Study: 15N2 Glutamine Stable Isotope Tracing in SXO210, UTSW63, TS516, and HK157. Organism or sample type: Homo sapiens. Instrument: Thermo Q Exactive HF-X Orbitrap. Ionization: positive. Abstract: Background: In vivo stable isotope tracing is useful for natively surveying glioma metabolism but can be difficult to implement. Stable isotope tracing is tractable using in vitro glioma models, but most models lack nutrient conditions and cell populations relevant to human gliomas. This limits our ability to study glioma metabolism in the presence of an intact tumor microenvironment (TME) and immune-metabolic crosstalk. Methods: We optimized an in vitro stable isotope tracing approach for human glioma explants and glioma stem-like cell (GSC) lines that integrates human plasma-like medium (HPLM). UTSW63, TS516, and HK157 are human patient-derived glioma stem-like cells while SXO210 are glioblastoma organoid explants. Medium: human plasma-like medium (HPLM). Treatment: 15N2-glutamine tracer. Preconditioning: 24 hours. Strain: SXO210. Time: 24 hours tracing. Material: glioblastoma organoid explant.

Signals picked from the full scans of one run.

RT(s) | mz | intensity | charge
549 | 212.152 | 1.2e5 | -
549 | 541.993 | 1.2e5 | -
549 | 180.086 | 1.1e5 | -
549 | 409.951 | 9.0e4 | -
549 | 146.081 | 8.5e4 | -
549 | 370.998 | 8.4e4 | -
549 | 125.107 | 7.6e4 | -
549 | 186.075 | 6.1e4 | -
549 | 239.148 | 6.0e4 | -
549 | 431.934 | 5.0e4 | -
549 | 166.086 | 4.7e4 | -
549 | 252.143 | 4.6e4 | -
549 | 154.005 | 3.8e4 | -
549 | 100.021 | 3.7e4 | -
550 | 349.016 | 5.7e5 | -
550 | 331.053 | 3.5e5 | -
550 | 387.969 | 2.7e5 | -
550 | 230.942 | 2.0e5 | -
550 | 608.086 | 1.8e5 | 1
550 | 520.011 | 1.3e5 | -
550 | 160.060 | 1.2e5 | -
550 | 168.028 | 9.8e4 | -
550 | 126.055 | 9.4e4 | -
550 | 384.966 | 7.3e4 | -
550 | 620.098 | 6.4e4 | -
550 | 246.916 | 6.4e4 | -
550 | 306.025 | 6.3e4 | -
550 | 192.987 | 6.3e4 | -
550 | 179.063 | 5.5e4 | -
550 | 175.090 | 5.4e4 | -
550 | 252.924 | 5.1e4 | -
550 | 491.032 | 5.0e4 | -
550 | 405.007 | 4.6e4 | -
550 | 213.093 | 4.4e4 | -
550 | 100.039 | 3.7e4 | -
551 | 214.968 | 2.4e5 | -
551 | 138.055 | 1.1e5 | -
551 | 393.977 | 1.1e5 | -
551 | 212.039 | 8.6e4 | -
551 | 171.005 | 8.2e4 | -
